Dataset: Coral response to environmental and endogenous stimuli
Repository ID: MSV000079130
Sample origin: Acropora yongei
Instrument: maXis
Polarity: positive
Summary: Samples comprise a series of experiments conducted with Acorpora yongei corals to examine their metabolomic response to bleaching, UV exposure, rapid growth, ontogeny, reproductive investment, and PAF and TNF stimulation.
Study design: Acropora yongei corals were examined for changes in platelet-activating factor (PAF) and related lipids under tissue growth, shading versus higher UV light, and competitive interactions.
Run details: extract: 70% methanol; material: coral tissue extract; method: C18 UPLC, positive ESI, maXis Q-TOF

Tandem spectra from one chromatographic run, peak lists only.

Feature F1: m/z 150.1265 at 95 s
90.975 10
105.057 5
107.073 9
120.080 10
121.081 9
134.096 64
134.939 9
135.104 100
136.106 20
136.924 4
136.947 10
150.126 31

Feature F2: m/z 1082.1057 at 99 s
115.056 7
143.069 6
144.080 100
145.084 15
161.106 66
162.109 14
752.260 8
769.800 6
827.644 7
855.301 6
918.699 5
944.017 6
944.966 6
1020.618 4

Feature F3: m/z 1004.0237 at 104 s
81.101 15
309.062 11
873.992 9
883.135 12
943.988 100
944.257 7
944.990 21
945.370 8
945.988 6
988.882 12
999.670 5

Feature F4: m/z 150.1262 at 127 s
92.898 6
93.067 7
119.073 7
119.965 8
120.082 41
134.070 8
134.096 43
135.103 100
135.127 9
136.106 26
147.104 7
150.124 25

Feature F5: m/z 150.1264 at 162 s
91.057 8
104.062 7
106.065 8
107.068 5
107.087 5
109.054 8
117.069 7
120.081 28
132.080 5
134.097 52
135.103 100
136.106 13
142.993 4
150.128 16

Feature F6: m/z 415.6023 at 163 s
91.062 11
104.052 14
110.069 17
112.050 100
116.070 11
136.063 31
154.039 11
161.068 15
166.082 12
178.993 12
193.084 11
195.111 11
196.127 16
199.126 14
203.063 14
208.090 11
216.086 27
217.082 11
227.115 13
248.165 13
252.143 14
259.083 15
271.106 15
284.688 13
290.058 13
293.001 11
299.165 11
324.064 13
332.077 17
333.079 13
335.688 21
336.976 13
342.902 16
355.242 12
370.937 13
413.264 16

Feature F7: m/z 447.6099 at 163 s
107.070 16
110.033 19
129.096 16
136.062 100
137.067 14
144.071 17
152.057 27
153.045 21
158.046 14
175.108 17
181.089 22
200.989 15
214.116 16
215.139 16
216.082 21
249.936 20
257.899 21
276.153 19
284.157 14
285.030 17
305.202 14
331.041 19
331.704 18
332.076 31
342.906 24
350.066 19
352.196 15
371.144 23
385.137 20
386.858 15
393.474 26
407.046 15
408.047 18
410.236 17
412.093 15
425.972 20

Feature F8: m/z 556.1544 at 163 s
110.073 14
112.095 11
119.034 11
130.109 15
136.062 100
137.063 20
155.080 18
159.074 15
196.065 11
209.091 12
244.096 14
272.133 10
281.059 11
286.133 17
296.198 13
303.012 11
318.183 16
326.667 19
335.969 10
341.246 13
349.877 12
358.178 12
370.703 10
383.955 16
394.184 13
398.146 12
408.710 16
449.862 8
476.873 9
487.435 10
488.292 13
490.278 8
503.779 12
507.910 10
548.285 12
554.280 10

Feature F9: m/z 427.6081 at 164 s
77.965 6
112.050 48
127.033 6
133.047 6
136.061 100
136.108 6
137.063 9
161.063 8
162.062 6
183.125 6
202.069 7
216.088 29
217.085 10
232.081 6
252.886 6
258.145 10
270.141 8
280.909 6
290.052 10
315.930 6
316.687 5
325.872 5
332.072 18
341.227 5
371.881 6
373.660 6
394.679 5
394.947 5
401.710 6
406.203 6
408.943 6
412.034 8
415.124 5
422.504 6
425.183 5
425.229 5

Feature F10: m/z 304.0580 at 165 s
95.022 26
110.073 20
112.046 36
116.076 33
117.088 28
119.041 33
136.061 100
137.071 20
140.989 23
142.041 23
142.941 28
143.124 30
146.082 26
157.109 20
169.099 20
169.132 22
171.030 22
187.129 22
193.048 21
195.064 33
207.044 21
209.059 28
214.912 22
214.941 23
215.125 30
216.086 21
225.110 29
226.911 28
232.880 21
244.952 30
256.950 29
262.918 28
265.989 29
269.941 21
281.921 30
286.285 28

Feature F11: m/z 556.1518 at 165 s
102.058 4
119.035 10
127.049 11
129.104 5
136.061 100
137.065 14
161.088 5
195.027 5
201.122 5
202.063 6
207.079 5
216.927 5
220.136 5
225.083 15
226.093 6
226.148 10
247.073 6
250.018 7
255.110 5
270.838 6
314.065 5
323.057 5
326.081 5
327.094 5
334.868 5
349.177 4
356.038 6
384.841 6
425.069 6
448.863 6
451.979 5
454.988 6
467.847 5
484.036 6
521.318 6
537.754 4

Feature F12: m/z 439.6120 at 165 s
101.067 9
129.102 20
130.045 10
136.061 100
137.061 19
152.060 19
159.079 9
161.058 9
169.137 11
184.072 11
207.121 12
209.091 9
217.094 9
225.116 9
226.120 9
228.169 9
232.088 9
276.170 12
279.117 9
279.919 9
295.907 10
298.865 9
299.898 9
310.015 9
315.152 9
324.107 9
328.114 10
332.075 19
332.153 10
358.174 10
370.711 11
370.841 10
401.153 9
430.180 9
432.254 9
436.481 10

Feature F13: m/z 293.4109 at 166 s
110.025 10
114.052 16
115.085 16
115.957 12
117.957 10
117.994 12
123.080 12
124.005 8
136.063 100
136.933 14
137.066 13
145.016 13
147.116 10
155.113 11
157.107 11
158.096 8
159.058 10
160.067 12
171.014 13
175.122 10
182.988 9
195.186 15
196.046 9
201.037 15
202.122 15
208.004 10
211.978 11
229.066 11
237.071 12
241.894 8
245.052 10
247.967 12
249.112 12
260.208 12
262.154 11
265.980 11

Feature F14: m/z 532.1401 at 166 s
92.091 11
97.029 11
112.051 100
116.072 11
129.103 16
136.064 12
145.095 10
152.054 10
156.056 15
162.922 10
167.122 14
169.993 16
213.121 10
228.178 10
244.093 10
268.133 12
269.124 11
313.120 11
313.159 15
324.175 11
334.122 11
359.894 16
365.218 10
369.230 13
370.251 10
425.840 12
427.855 11
429.829 11
433.480 10
434.156 11
448.816 10
451.205 11
468.200 11
471.322 13
490.657 14
507.237 15

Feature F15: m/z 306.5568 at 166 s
107.047 47
110.069 60
111.048 43
111.069 43
118.923 48
129.103 46
129.119 45
133.065 46
135.090 45
136.066 50
136.929 79
137.078 44
152.052 46
155.080 42
156.078 44
162.021 45
162.074 44
164.899 47
170.094 51
179.124 45
179.932 50
179.966 42
188.063 44
199.182 44
201.122 58
213.142 46
226.093 51
251.061 62
253.162 45
261.066 48
263.907 45
265.023 51
265.989 46
269.980 54
284.003 100
295.151 45

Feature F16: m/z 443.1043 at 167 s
49.898 12
122.069 11
128.058 9
130.045 16
136.063 100
137.065 22
144.067 10
147.080 12
152.057 91
153.059 9
184.077 12
200.994 16
216.090 9
221.088 11
227.091 10
235.096 9
248.971 11
286.110 10
305.055 12
305.936 9
307.194 10
311.148 9
315.018 11
334.366 12
339.693 9
345.047 11
357.075 10
375.740 13
382.864 12
385.993 12
386.901 10
392.192 11
396.123 10
411.709 13
421.188 10
422.987 12

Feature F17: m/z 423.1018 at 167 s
95.020 19
112.050 70
113.050 22
129.101 20
136.062 100
173.128 17
174.054 21
187.072 18
201.113 19
208.105 20
209.073 21
216.090 28
228.145 17
241.099 20
252.090 17
258.189 19
265.185 29
269.115 18
270.172 20
285.151 22
292.715 19
293.922 25
295.202 20
297.172 17
302.126 19
313.659 19
320.876 22
322.032 19
325.693 17
326.915 21
332.068 19
346.386 22
349.702 19
388.206 24
415.271 19
421.335 20

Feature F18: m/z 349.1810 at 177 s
101.107 14
110.073 38
119.088 21
120.079 19
130.063 15
141.046 14
145.057 17
169.080 21
170.057 17
171.053 17
175.122 17
178.052 18
185.053 17
185.110 18
186.955 20
191.079 15
193.006 17
193.081 19
205.098 16
209.111 14
210.087 17
212.106 15
215.990 19
221.032 19
221.106 17
237.927 19
238.123 14
251.101 14
253.146 15
279.190 15
307.092 14
307.909 17
314.061 15
327.044 18
333.213 18
349.184 100

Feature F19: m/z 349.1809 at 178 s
120.079 28
129.103 27
134.086 16
139.002 12
141.998 18
143.074 11
143.124 11
155.075 11
157.014 11
183.901 11
187.059 12
187.102 13
192.990 13
197.098 16
197.120 14
199.047 15
201.122 14
203.029 11
203.102 12
222.155 15
224.949 15
227.115 13
229.943 15
233.086 15
242.935 15
256.928 14
263.134 16
271.916 11
277.053 14
297.192 14
298.002 13
303.119 13
321.158 14
322.036 16
343.241 13
349.182 100

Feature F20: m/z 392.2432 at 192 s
116.104 14
129.097 12
130.068 12
131.105 13
144.064 13
144.098 17
171.115 15
172.156 14
189.098 12
207.101 12
213.123 17
226.051 15
252.200 15
266.154 13
274.165 15
278.184 12
286.687 13
291.181 12
298.688 20
300.205 13
303.206 16
305.685 12
307.211 12
312.954 13
314.200 20
315.191 12
321.213 14
326.693 23
329.200 14
330.686 13
336.224 13
341.217 13
344.219 22
345.224 12
369.222 17
392.245 100

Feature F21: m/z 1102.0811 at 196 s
104.111 8
181.083 100
182.088 22
183.090 6
237.144 4
707.844 4
766.408 5
900.745 4
943.992 18
944.987 9

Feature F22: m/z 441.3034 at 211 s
112.078 17
116.070 58
133.058 19
143.074 21
151.006 17
152.057 19
158.099 20
159.089 17
168.936 15
169.099 23
180.926 15
185.163 100
193.076 18
196.127 20
199.171 21
199.196 20
209.079 19
212.123 18
212.787 16
213.158 87
213.188 16
214.167 23
215.175 18
229.156 31
232.130 20
248.108 21
254.938 21
259.015 20
277.129 18
303.095 23
308.056 21
326.109 20
368.103 15
380.849 18
389.194 16
395.224 15

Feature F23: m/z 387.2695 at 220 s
101.954 22
116.065 15
120.046 17
129.105 22
141.051 16
145.047 13
159.048 24
163.110 17
178.126 13
179.074 23
179.150 15
182.030 16
187.037 14
197.134 14
202.071 14
205.131 100
206.143 16
214.046 16
214.116 20
219.078 19
231.009 21
239.834 18
241.093 14
259.089 16
260.899 20
269.082 23
272.156 16
274.907 18
280.092 27
282.051 19
332.872 14
334.851 15
336.198 20
342.920 15
347.205 14
356.868 18

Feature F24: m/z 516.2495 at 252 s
120.044 15
148.081 11
149.092 13
151.118 18
165.083 16
173.086 18
205.078 11
214.909 13
218.868 20
243.140 14
245.068 15
268.057 12
279.136 17
281.106 16
281.156 17
288.123 12
289.164 15
291.116 16
297.171 11
333.126 14
356.955 14
360.944 14
361.802 11
365.933 12
391.148 11
399.075 16
407.459 13
409.249 21
416.378 13
416.861 12
438.712 14
442.221 13
453.876 11
471.244 18
472.266 14
516.253 100

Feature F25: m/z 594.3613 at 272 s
104.106 34
105.113 7
132.102 36
144.073 7
159.074 6
181.103 6
184.077 11
195.125 7
197.092 7
201.051 8
215.143 7
223.153 8
234.136 7
280.182 5
329.984 6
332.113 6
339.407 7
354.137 6
375.821 6
395.866 6
411.221 6
411.838 8
431.192 6
441.397 6
450.356 7
491.870 7
537.214 6
558.339 38
559.348 17
560.355 9
560.774 6
576.352 100
577.353 24
578.353 6
591.317 6
594.359 19

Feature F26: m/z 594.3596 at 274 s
104.106 88
105.108 12
132.103 30
182.993 12
216.063 16
220.929 14
227.139 12
232.066 14
257.126 13
274.908 16
295.151 17
321.180 12
328.147 22
351.177 13
353.890 21
377.151 18
384.927 18
391.176 16
399.998 14
414.808 14
437.255 17
446.929 12
481.295 20
501.178 15
534.933 16
550.978 17
558.343 56
558.389 13
559.307 15
560.341 14
561.359 13
573.752 13
576.352 100
577.347 28
577.394 29
578.366 15

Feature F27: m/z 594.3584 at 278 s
104.107 67
124.085 20
128.049 18
132.099 25
140.074 14
154.885 16
184.073 19
227.091 18
265.143 16
274.918 15
279.128 16
291.171 15
296.051 22
362.129 18
365.203 16
374.861 16
386.924 17
399.242 14
408.952 15
415.011 15
422.042 20
435.878 17
453.834 14
456.873 20
504.114 16
507.726 14
518.215 15
529.209 17
529.699 17
558.334 53
559.325 21
559.368 14
572.161 16
576.354 100
577.364 65
594.364 25

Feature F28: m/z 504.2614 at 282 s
116.018 4
120.083 5
121.104 6
130.045 4
138.070 6
158.079 4
159.114 6
162.023 4
180.183 6
180.947 7
191.071 5
211.145 6
229.165 6
235.065 5
265.098 7
281.179 4
305.045 4
309.122 4
345.202 6
370.684 6
388.057 5
393.304 4
415.725 5
418.655 5
426.050 4
431.196 5
450.504 5
453.245 4
486.252 9
487.241 5
487.269 5
488.262 5
488.300 5
494.154 6
501.209 5
504.265 100

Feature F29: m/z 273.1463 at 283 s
93.067 48
126.021 45
129.066 58
180.931 45
188.107 66
190.084 84
200.113 45
204.111 84
208.084 48
209.087 48
219.101 48
220.121 51
222.140 96
227.769 50
235.130 47
238.134 48
244.131 69
251.193 52
252.728 45
253.136 100
255.135 45

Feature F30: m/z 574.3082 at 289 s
104.106 9
147.133 10
158.139 7
171.937 8
177.020 8
184.074 100
185.076 9
215.148 7
243.137 7
253.178 11
258.103 8
281.954 6
287.127 8
293.025 8
313.099 8
320.203 7
323.019 8
327.091 10
331.225 10
345.169 8
361.924 8
367.168 8
378.194 10
396.087 8
396.840 9
398.873 8
410.192 8
419.323 13
419.951 6
438.154 6
440.908 12
441.004 6
458.420 10
461.908 11
474.877 8
506.306 9

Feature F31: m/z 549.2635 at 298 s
97.955 7
115.958 14
128.044 6
156.041 6
158.961 8
193.043 7
195.100 8
203.049 10
204.922 9
259.079 6
261.079 8
293.049 8
302.126 6
306.981 6
326.091 8
333.035 7
336.955 8
347.105 8
351.013 7
358.128 11
365.195 6
371.125 7
377.223 7
387.239 8
393.107 7
399.155 9
402.342 8
411.180 7
438.867 6
462.161 6
469.281 8
477.317 7
518.990 8
539.837 7
547.172 7
549.268 100

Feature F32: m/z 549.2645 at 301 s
107.966 4
147.027 4
149.027 4
174.138 4
183.041 4
185.041 4
196.079 3
226.162 3
227.130 5
230.130 4
259.074 6
272.889 4
275.122 4
275.205 3
293.062 3
303.202 3
305.167 3
317.091 5
329.141 4
337.155 3
358.122 6
372.126 3
374.849 3
387.222 3
391.238 3
395.481 4
411.091 4
439.155 6
440.157 5
441.158 4
442.170 3
477.182 4
489.247 3
533.249 3
547.252 9
549.266 100

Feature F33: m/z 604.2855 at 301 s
95.086 16
105.076 20
107.966 15
109.100 14
121.119 15
127.111 15
129.109 18
131.082 14
147.084 15
155.106 41
157.104 17
173.018 14
184.073 100
211.116 16
215.143 15
239.132 14
241.139 17
243.165 15
260.057 15
266.184 16
271.939 15
282.231 15
282.964 14
287.019 16
319.199 14
327.238 22
331.272 14
345.242 32
352.099 15
396.860 17
401.266 15
405.193 18
419.276 39
421.279 15
427.822 17
484.377 18

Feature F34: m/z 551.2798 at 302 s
115.962 13
121.106 17
123.045 17
136.078 10
157.049 12
184.068 10
188.084 13
203.060 13
207.032 11
236.140 12
257.040 10
258.084 10
262.925 12
275.072 15
331.189 11
339.010 13
350.234 10
373.248 10
384.926 11
387.198 12
389.232 11
390.113 11
411.168 13
412.210 10
414.305 16
425.848 10
441.177 18
441.305 13
452.152 10
490.260 10
492.293 12
492.567 10
508.852 10
548.269 12
549.271 100
551.277 58

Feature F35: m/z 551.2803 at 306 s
104.105 10
127.037 9
157.044 9
185.167 12
191.109 8
211.046 11
213.031 9
213.118 12
215.058 11
248.096 10
251.083 12
251.127 9
266.116 10
277.139 9
280.146 12
281.119 9
307.155 8
307.193 12
316.202 10
337.122 9
360.808 10
362.162 9
373.187 13
384.466 8
385.458 11
390.161 8
390.365 9
394.398 9
397.808 11
431.406 9
452.694 9
478.892 9
533.271 10
549.022 9
549.262 100
551.277 73

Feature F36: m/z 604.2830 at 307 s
98.981 17
119.034 9
131.084 9
137.094 17
141.070 10
163.150 10
164.148 10
167.109 12
171.113 11
173.026 9
179.089 9
183.103 9
184.073 100
185.069 9
189.129 8
201.167 9
223.087 10
241.142 11
263.115 9
265.334 11
266.200 10
278.147 8
327.235 8
340.952 11
385.262 10
401.257 12
414.262 9
417.260 11
443.255 8
445.079 11
446.701 11
448.364 12
457.981 10
484.864 11
486.508 11
490.330 9

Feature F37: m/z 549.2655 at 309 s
97.988 18
104.107 67
123.043 23
131.082 18
132.104 38
147.043 25
163.156 28
171.037 21
178.108 18
184.190 25
207.098 19
211.026 18
215.139 21
250.128 19
251.127 19
254.179 20
282.108 23
296.202 17
306.148 18
329.861 19
344.311 20
356.226 18
361.201 18
366.196 22
382.140 17
386.009 26
393.936 20
395.481 22
401.026 23
414.322 17
416.845 18
468.846 18
473.191 30
534.341 100
535.337 23
549.263 74

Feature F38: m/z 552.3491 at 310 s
104.107 59
105.066 10
115.969 12
116.965 12
132.102 44
151.072 11
171.113 12
180.110 13
181.087 15
184.074 17
223.096 11
270.880 13
282.041 13
291.029 12
306.151 13
321.183 11
331.222 12
331.968 16
332.160 10
347.194 11
361.186 11
370.853 11
379.813 12
424.343 11
424.810 10
434.355 10
455.260 10
493.986 10
517.888 14
534.341 64
534.767 14
535.357 13
536.349 12
549.269 17
550.263 27
552.350 100

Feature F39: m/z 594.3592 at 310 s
72.029 23
104.106 42
132.103 31
133.111 21
141.082 16
162.049 13
167.138 19
184.069 17
192.181 16
232.145 19
234.145 14
245.071 13
279.154 19
289.222 14
331.026 19
347.190 14
358.118 13
377.300 14
379.263 16
383.172 13
387.155 17
391.073 17
397.161 13
406.292 14
416.248 19
418.989 13
426.983 14
435.205 17
461.190 13
507.287 14
509.153 13
516.481 19
552.436 19
576.458 21
592.350 24
594.364 100

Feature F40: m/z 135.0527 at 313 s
88.951 56
105.057 45
116.970 35
120.080 44
121.087 100
123.014 52
123.030 20
